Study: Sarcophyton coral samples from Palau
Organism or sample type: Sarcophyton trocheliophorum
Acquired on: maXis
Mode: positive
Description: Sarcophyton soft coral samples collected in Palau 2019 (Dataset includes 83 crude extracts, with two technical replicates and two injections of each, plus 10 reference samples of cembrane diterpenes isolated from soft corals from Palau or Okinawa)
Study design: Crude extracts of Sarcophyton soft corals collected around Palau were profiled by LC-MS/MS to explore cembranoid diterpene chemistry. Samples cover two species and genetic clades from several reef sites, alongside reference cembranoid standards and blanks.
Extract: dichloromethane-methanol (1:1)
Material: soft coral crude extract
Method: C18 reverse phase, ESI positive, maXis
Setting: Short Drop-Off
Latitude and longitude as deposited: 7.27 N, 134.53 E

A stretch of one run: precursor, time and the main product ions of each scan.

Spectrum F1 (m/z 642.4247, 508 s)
mass/charge	RelativeIntensity
642.4238	100
640.4162	8
639.4070	15
520.5038	16
519.4886	9
518.4846	18
517.4786	23
516.4729	52
500.4800	12
499.4679	9
498.4637	24
357.1933	10
355.1779	14
341.1985	7
339.1805	11
338.1736	8
262.2372	8
260.2216	8

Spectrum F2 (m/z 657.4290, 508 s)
mass/charge	RelativeIntensity
657.4287	100
655.5690	32
655.4018	80
654.5667	45
639.4230	48
621.4090	22
620.9115	26
620.4071	45
371.1734	32
357.1947	36
356.1799	24
355.1755	57
343.2137	37
341.1995	59
340.1905	21
339.1824	66
338.1734	29
337.1620	21

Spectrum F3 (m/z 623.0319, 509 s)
mass/charge	RelativeIntensity
623.0317	100
621.4149	23
620.9127	52
620.4114	65
558.0146	28
541.0077	10
540.0042	92
478.9792	5
477.9853	29
475.9895	18
457.9789	5
455.9848	17
415.9662	12
413.9706	12
393.9629	17
351.9524	8
331.9442	10
289.9305	7

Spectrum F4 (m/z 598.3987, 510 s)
mass/charge	RelativeIntensity
598.3969	100
596.4878	2
596.4302	1
595.4081	1
297.1750	1
221.1208	1
177.0895	1
144.0506	1
133.0591	1
89.0267	1

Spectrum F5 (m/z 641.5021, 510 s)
mass/charge	RelativeIntensity
639.4084	20
520.5024	15
518.4887	31
517.4771	41
516.4747	100
502.4941	17
500.4780	30
499.4670	29
498.4633	84
355.1788	12
339.1783	20
338.1747	31
334.2991	21
280.2486	13
262.2391	15
260.2222	35
123.0877	9
109.0715	10

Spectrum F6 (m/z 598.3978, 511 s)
mass/charge	RelativeIntensity
598.3967	100
596.4884	3
596.4400	1
595.4338	1
595.3978	1
333.1930	1
322.1893	1
315.1852	1
297.1714	1
188.0816	1
171.0943	1
169.0779	1
149.0723	1
144.0520	1
135.0899	1
133.0583	1
89.0256	1
84.9938	1

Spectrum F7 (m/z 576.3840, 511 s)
mass/charge	RelativeIntensity
576.3832	100
573.4261	1
166.0659	1
144.0503	1
133.0565	1

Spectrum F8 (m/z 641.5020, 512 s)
mass/charge	RelativeIntensity
639.4178	18
520.5034	17
518.4849	40
517.4777	48
516.4744	100
502.4945	17
500.4772	41
499.4670	34
498.4644	97
355.1754	15
338.1730	10
334.2997	27
280.2487	16
264.2529	14
262.2383	22
260.2219	46
95.0530	15
81.0353	11

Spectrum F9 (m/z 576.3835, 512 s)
mass/charge	RelativeIntensity
576.3833	100
574.4354	1
574.3803	1
573.4363	1
573.3749	1
166.0700	1
144.0514	1
133.0607	1
89.0279	1

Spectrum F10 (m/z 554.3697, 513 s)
mass/charge	RelativeIntensity
554.3700	100
552.6131	1
551.6274	1
551.3925	1
551.3408	1
355.0565	1
166.0678	1
144.0507	1
133.0596	1
89.0275	1

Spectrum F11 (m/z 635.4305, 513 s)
mass/charge	RelativeIntensity
635.4254	16
633.4159	17
633.1509	39
359.2460	10
355.1790	9
339.1860	14
338.1770	9
337.1674	39
335.2466	34
322.1743	25
321.1707	100
285.2060	11
267.1961	12
201.1442	11
187.1266	11
161.1096	11
145.0768	14
119.0582	9

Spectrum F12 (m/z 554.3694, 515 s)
mass/charge	RelativeIntensity
554.3695	100
552.6171	1
552.3958	2
552.3038	1
551.6307	3
551.3807	1
551.3484	1
459.3256	1
355.0686	1
299.1911	1
296.3163	1
232.1237	1
223.0457	1
179.0458	1
159.0919	1
135.0887	1
133.0585	1
121.0727	1

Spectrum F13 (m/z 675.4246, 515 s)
mass/charge	RelativeIntensity
675.4278	28
673.4545	16
672.4515	27
658.4192	11
548.5338	10
530.5250	10
529.5146	8
450.2660	12
449.2599	43
371.1730	15
356.1840	27
355.1783	100
343.1770	9
327.1803	12
264.2515	8
232.1260	18
175.0883	10
161.0712	12

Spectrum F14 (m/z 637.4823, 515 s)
mass/charge	RelativeIntensity
637.4760	76
635.4274	33
635.1420	27
517.4751	25
516.4751	58
498.4635	58
337.1667	37
336.2498	29
335.2465	100
285.2081	30
260.2227	25
201.1434	27
159.0931	25
147.0924	29
135.0878	25
133.0729	35
123.0910	28
109.0710	28

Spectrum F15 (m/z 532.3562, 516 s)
mass/charge	RelativeIntensity
532.3554	100
530.3743	1
529.3875	1
513.3691	1
377.2029	1
325.2047	1
275.1081	1
255.1507	1
185.0781	1
133.0584	1
89.0260	1

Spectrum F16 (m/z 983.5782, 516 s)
mass/charge	RelativeIntensity
983.5789	100
981.6066	2
980.6278	2
979.6180	2
819.6129	2
818.6091	6
759.5373	2
706.3527	3
705.3442	5
682.3494	5
681.3457	9
672.4513	3
671.4641	3
649.3977	2
619.4460	2
373.1919	2
355.1794	3
301.2006	2

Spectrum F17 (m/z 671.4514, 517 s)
mass/charge	RelativeIntensity
671.4506	100
669.4334	1
613.4344	1
612.4308	4
611.4268	12
548.5405	1
547.5247	1
546.5215	2
529.5169	1
528.5107	2
416.2041	2
415.2018	7
373.1896	3
357.1860	1
356.1809	5
355.1785	17
315.1839	1
262.2357	1

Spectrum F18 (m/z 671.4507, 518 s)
mass/charge	RelativeIntensity
671.4509	100
613.4355	1
612.4321	5
611.4274	12
548.5353	1
547.5287	1
546.5182	2
529.5150	1
528.5090	2
416.2060	2
415.2014	6
373.1886	3
357.1902	1
356.1818	5
355.1785	18
337.1639	1
315.1853	1
262.2366	1

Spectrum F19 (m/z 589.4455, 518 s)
mass/charge	RelativeIntensity
587.5489	16
333.1958	24
316.1870	23
315.1834	100
298.1742	16
297.1723	63
279.1594	33
231.1204	46
213.1090	79
203.1227	16
197.0756	25
195.0969	38
189.1048	16
187.0909	26
185.1111	25
185.0741	16
171.0944	21
169.0783	37

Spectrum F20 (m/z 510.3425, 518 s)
mass/charge	RelativeIntensity
510.3417	100
508.5778	18
507.3527	2
507.2575	1
478.4238	1
467.3453	1
321.2662	1
283.2649	1
261.1324	1
237.0951	1
230.1539	2
226.9381	1
223.1585	1
163.0535	1
144.0508	2
133.0574	1
104.0745	1
71.0501	2

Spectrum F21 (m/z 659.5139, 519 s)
mass/charge	RelativeIntensity
657.4269	30
656.4068	6
536.4980	5
535.4890	43
534.4856	100
518.4812	7
517.4777	31
516.4742	89
498.4608	7
486.4605	10
355.1768	15
350.2940	7
341.1959	7
296.2466	19
292.2508	7
274.2374	6
263.2402	17
262.2381	69

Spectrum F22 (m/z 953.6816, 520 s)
mass/charge	RelativeIntensity
953.6821	100
951.6069	3
950.6111	3
950.5563	3
819.6097	6
818.6115	11
760.5364	3
759.5289	4
693.4210	2
671.4570	2
635.5496	3
355.1789	3
209.1131	3
191.0856	3
184.0514	7
123.0527	2
86.0643	2
85.0681	2

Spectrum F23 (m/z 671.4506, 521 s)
mass/charge	RelativeIntensity
671.4506	100
669.4308	2
613.4345	2
612.4311	5
611.4282	17
548.5364	1
547.5190	1
546.5204	3
530.5295	1
529.5132	1
528.5129	3
416.2063	2
415.2022	6
373.1893	3
356.1823	4
355.1790	21
315.1852	1
262.2374	2

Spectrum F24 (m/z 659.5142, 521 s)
mass/charge	RelativeIntensity
657.4334	61
535.4895	35
534.4858	100
518.4816	5
517.4781	32
516.4747	82
498.4624	9
486.4606	5
369.1944	10
356.1820	17
355.1783	95
350.2944	6
341.1979	6
297.2505	5
296.2463	20
263.2410	15
262.2378	62
245.2103	7

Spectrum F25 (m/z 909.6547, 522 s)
mass/charge	RelativeIntensity
909.6545	100
907.7718	2
907.5912	1
906.7889	2
906.6815	1
906.5803	1
892.6100	1
852.5630	3
851.5530	4
671.4589	2
572.5078	1
539.5219	1
207.9768	2
187.1340	1
184.0511	4
105.0398	1
104.0750	4
95.0543	1

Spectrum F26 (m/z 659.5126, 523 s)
mass/charge	RelativeIntensity
657.4329	100
639.4241	7
597.4124	6
535.4899	20
534.4849	51
517.4758	15
516.4742	43
429.2159	7
370.1995	6
369.1937	19
357.1908	4
356.1800	7
355.1776	32
341.1985	4
325.2036	4
296.2440	9
263.2429	8
262.2377	36

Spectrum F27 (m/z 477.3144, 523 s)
mass/charge	RelativeIntensity
477.3133	100
475.3520	30
474.3501	48
417.2900	15
366.1868	13
365.1823	35
363.2267	11
362.2246	14
339.1883	5
307.0936	6
305.1590	9
253.0505	11
184.0541	7
171.0407	16
154.0327	8
153.0284	27
135.0171	7
125.0309	11

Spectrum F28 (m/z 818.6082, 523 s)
mass/charge	RelativeIntensity
818.6076	66
761.5424	9
760.5358	44
759.5327	100
636.5399	14
635.5395	26
614.5637	5
613.5558	11
184.0518	23
146.9561	28
86.0640	6

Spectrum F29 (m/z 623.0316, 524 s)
mass/charge	RelativeIntensity
623.0312	100
558.0140	26
541.0042	8
540.0031	80
477.9842	32
475.9873	16
457.9766	6
455.9810	15
415.9662	10
413.9687	10
393.9618	15
351.9496	5
337.1654	4
331.9438	7
297.1913	4
125.9640	4

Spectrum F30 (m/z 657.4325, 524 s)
mass/charge	RelativeIntensity
657.4307	100
655.5697	8
654.5693	14
640.4299	10
639.4229	21
535.4890	19
534.4855	77
517.4769	21
516.4744	67
486.4636	8
369.1948	14
355.1784	15
353.1613	6
325.2031	7
296.2450	17
263.2432	9
262.2375	63
245.2085	6

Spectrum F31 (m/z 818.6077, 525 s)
mass/charge	RelativeIntensity
818.6070	63
761.5399	13
760.5365	51
759.5339	100
757.5219	4
636.5411	15
635.5373	31
614.5634	8
613.5572	15
184.0516	19
146.9562	25
86.0625	6

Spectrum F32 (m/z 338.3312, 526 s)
mass/charge	RelativeIntensity
338.3298	100
321.3055	29
296.3176	28
149.1081	50
142.0962	39
135.0892	67
128.0800	18
121.0731	60
111.0857	22
111.0500	38
109.0725	23
107.0558	27
100.0438	42
97.0329	32
95.0528	34
93.0368	34
83.0513	35
81.0353	27

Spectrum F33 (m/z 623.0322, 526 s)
mass/charge	RelativeIntensity
623.0316	100
558.0156	25
541.0040	8
540.0032	79
477.9841	28
475.9893	18
457.9806	6
455.9819	17
415.9655	12
413.9703	10
395.9592	4
393.9634	16
351.9503	8
337.1683	4
333.9381	4
331.9434	8
297.1932	4
289.9308	6

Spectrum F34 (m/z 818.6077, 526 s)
mass/charge	RelativeIntensity
818.6071	67
761.5376	9
760.5359	46
759.5334	100
757.5212	4
636.5388	13
635.5378	30
614.5602	6
613.5555	15
184.0515	17
146.9561	28
86.0622	7

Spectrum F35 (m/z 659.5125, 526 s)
mass/charge	RelativeIntensity
657.4334	70
599.4398	9
536.4880	8
535.4887	40
534.4864	100
517.4764	30
516.4749	91
498.4601	7
486.4655	9
369.1942	14
355.1772	26
350.2960	9
341.1987	7
296.2458	24
292.2528	7
278.2335	7
263.2418	16
262.2381	69

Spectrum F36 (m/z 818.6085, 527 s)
mass/charge	RelativeIntensity
818.6070	69
816.5950	6
761.5392	12
760.5379	60
759.5332	100
757.5206	5
636.5396	14
635.5370	27
614.5609	7
613.5549	15
184.0517	19
146.9568	30
86.0630	5

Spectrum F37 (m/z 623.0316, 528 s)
mass/charge	RelativeIntensity
623.0308	100
558.0143	27
541.0073	8
540.0034	83
477.9855	30
475.9901	15
457.9769	5
455.9826	15
415.9662	9
413.9701	12
393.9641	18
353.9477	4
351.9504	6
331.9424	8
290.9138	4
289.9303	4

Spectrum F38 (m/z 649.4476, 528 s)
mass/charge	RelativeIntensity
649.4482	38
647.4296	100
646.4581	53
523.5208	29
522.5219	72
521.5070	31
503.4966	34
343.2160	12
331.1780	23
313.1651	14
295.1549	14
285.1708	12
267.1588	13
203.1580	14
169.0773	14
159.0939	12
147.0913	14
133.0746	12

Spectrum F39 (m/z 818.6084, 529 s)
mass/charge	RelativeIntensity
818.6082	61
816.5978	8
761.5390	10
760.5366	49
759.5341	100
757.5198	5
637.5483	4
636.5414	13
635.5380	28
614.5609	8
613.5560	11
184.0522	18
146.9563	27
86.0626	7

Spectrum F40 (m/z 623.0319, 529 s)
mass/charge	RelativeIntensity
623.0321	100
558.0137	29
541.0054	11
540.0038	86
478.9821	4
477.9844	32
475.9895	18
457.9796	6
455.9813	16
415.9660	11
413.9689	8
393.9632	16
353.9455	4
351.9496	6
331.9423	8
289.9289	6
269.9217	4
125.9637	4

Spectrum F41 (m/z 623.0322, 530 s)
mass/charge	RelativeIntensity
623.0316	100
558.0154	28
541.0065	9
540.0038	83
477.9836	31
475.9885	15
457.9769	6
455.9834	13
415.9667	13
413.9707	11
393.9623	15
373.9565	5
353.9458	4
351.9493	6
331.9428	7
289.9275	4
269.9224	4

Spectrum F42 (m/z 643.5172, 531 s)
mass/charge	RelativeIntensity
643.5099	11
641.4315	12
640.4263	7
522.5222	7
520.5004	21
519.4937	37
518.4905	100
503.4987	6
502.4908	14
501.4840	37
500.4788	92
477.3149	7
355.1773	6
341.1955	6
280.2487	30
264.2523	10
263.2405	12
262.2379	66

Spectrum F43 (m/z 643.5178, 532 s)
mass/charge	RelativeIntensity
643.5095	8
641.4264	7
522.5210	6
520.5014	13
519.4941	34
518.4897	100
502.4936	15
501.4833	42
500.4793	97
477.3137	5
370.2629	5
355.1795	8
280.2492	27
264.2498	6
263.2413	15
262.2375	73
245.2100	5
119.0570	5

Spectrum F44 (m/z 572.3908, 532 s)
mass/charge	RelativeIntensity
572.3903	100
513.3713	6
512.3682	16
461.2636	6
460.2625	21
401.2426	4
400.2391	14
348.1317	5
317.1601	2
288.1059	4
274.2032	2
267.1249	3
266.1230	13
249.1155	4
248.1118	18
230.0984	2
220.1140	4
202.1023	9

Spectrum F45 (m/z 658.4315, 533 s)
mass/charge	RelativeIntensity
658.4329	100
656.4525	10
655.5687	9
655.4539	13
598.4044	12
595.4343	13
546.3015	11
535.4880	22
534.4845	57
517.4783	19
516.4736	45
486.2767	10
355.1778	21
341.1973	18
296.2473	9
292.1406	19
262.2365	40
246.1326	9

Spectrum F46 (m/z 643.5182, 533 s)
mass/charge	RelativeIntensity
625.5076	4
520.4983	10
519.4931	37
518.4902	100
502.4869	8
501.4822	39
500.4788	95
281.2526	5
280.2494	26
263.2409	13
262.2378	69
95.0532	4

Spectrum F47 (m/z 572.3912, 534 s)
mass/charge	RelativeIntensity
572.3911	100
513.3705	5
512.3670	17
461.2669	4
460.2614	20
401.2414	4
400.2386	16
348.1308	4
317.1607	4
288.1070	7
274.2028	2
267.1279	3
266.1237	21
249.1151	4
248.1114	23
230.0988	4
220.1141	6
202.1037	13

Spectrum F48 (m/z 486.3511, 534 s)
mass/charge	RelativeIntensity
486.3512	100
376.2275	2
375.2235	7
374.2205	36
262.0890	8
202.1011	2
165.0676	2
105.0373	2

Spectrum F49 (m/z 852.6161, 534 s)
mass/charge	RelativeIntensity
850.7247	7
849.7202	7
848.7192	5
687.4871	7
669.6118	13
668.6077	52
667.6041	100
666.5906	5
665.5876	12
534.2615	6
533.2493	16
516.2499	5
515.2418	10
428.3134	7
425.2953	6
184.0517	23
141.1371	5
85.0668	7

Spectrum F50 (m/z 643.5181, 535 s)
mass/charge	RelativeIntensity
625.5065	4
520.4979	7
519.4932	37
518.4901	99
502.4864	7
501.4828	38
500.4794	100
334.3003	5
281.2536	5
280.2498	27
263.2407	14
262.2377	70
256.2482	5
245.2098	4

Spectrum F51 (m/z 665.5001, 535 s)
mass/charge	RelativeIntensity
665.5002	100
663.4608	5
560.4925	9
559.4863	34
558.4845	94
542.4803	7
541.4765	28
540.4725	88
539.5207	7
538.5189	19
390.1297	5
389.1253	17
358.1023	6
357.0989	18
355.1804	6
329.1024	24
147.9880	88
129.9753	16

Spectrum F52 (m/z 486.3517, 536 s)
mass/charge	RelativeIntensity
486.3505	100
483.2544	2
379.2015	3
376.2289	4
375.2221	7
374.2206	34
262.0980	3
251.1117	2
208.1143	3
195.0419	6
181.0643	3
167.0467	5
139.0475	2
123.0522	3
111.0514	2
93.0393	3

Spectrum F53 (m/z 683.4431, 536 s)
mass/charge	RelativeIntensity
683.4519	100
681.4771	5
681.4333	5
680.4732	4
625.4452	10
623.4274	6
556.4727	4
430.2202	4
429.2177	11
405.1198	3
403.0989	5
370.1998	6
369.1951	19
356.1794	4
355.1797	12
355.0878	5
313.1672	4
169.9711	4

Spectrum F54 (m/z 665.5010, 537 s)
mass/charge	RelativeIntensity
665.5000	100
663.4614	5
560.4918	9
559.4886	36
558.4832	99
542.4799	6
541.4767	33
540.4733	91
538.5162	15
357.0986	4
329.1015	5
300.2769	5
147.9881	98
129.9747	12

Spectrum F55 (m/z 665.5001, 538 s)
mass/charge	RelativeIntensity
665.5002	100
560.4929	7
559.4869	39
558.4844	97
542.4783	6
541.4753	36
540.4721	84
539.5211	7
538.5178	15
500.4793	4
300.2790	4
147.9882	100
129.9750	18
101.9399	4

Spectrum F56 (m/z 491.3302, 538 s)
mass/charge	RelativeIntensity
491.3302	100
380.2025	6
379.2006	28
267.0698	1

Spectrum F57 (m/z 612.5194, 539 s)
mass/charge	RelativeIntensity
612.5192	100
610.5043	30
609.4166	3
356.2701	2
355.1779	3
298.2000	5
297.1929	23
295.1773	9
267.1451	4
257.2328	3
239.2176	2
195.1525	7
193.1387	4
177.1415	6
151.1231	2
144.0754	5
95.0532	3
84.9947	17

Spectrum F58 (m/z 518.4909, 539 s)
mass/charge	RelativeIntensity
518.4913	46
502.4834	9
501.4810	41
500.4796	100
334.3031	9
281.2520	12
280.2499	45
263.2367	8
262.2371	25
256.2476	7
133.0747	7
123.0896	5
119.0557	6
107.0561	5
97.0692	6
95.0532	6
91.0213	6
79.0198	7

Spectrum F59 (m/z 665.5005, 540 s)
mass/charge	RelativeIntensity
665.5004	98
663.4708	4
560.4894	8
559.4885	34
558.4843	100
542.4811	6
541.4766	32
540.4722	87
539.5189	4
538.5147	17
147.9881	94
129.9756	19

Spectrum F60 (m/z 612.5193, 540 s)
mass/charge	RelativeIntensity
612.5188	100
610.5042	13
609.4119	2
356.2703	2
356.1811	2
355.1790	6
298.1964	6
297.1937	25
295.1767	3
267.1451	2
257.2302	4
239.2188	4
195.1538	6
177.1417	5
144.0767	3
97.0682	1
95.0536	2
84.9943	12
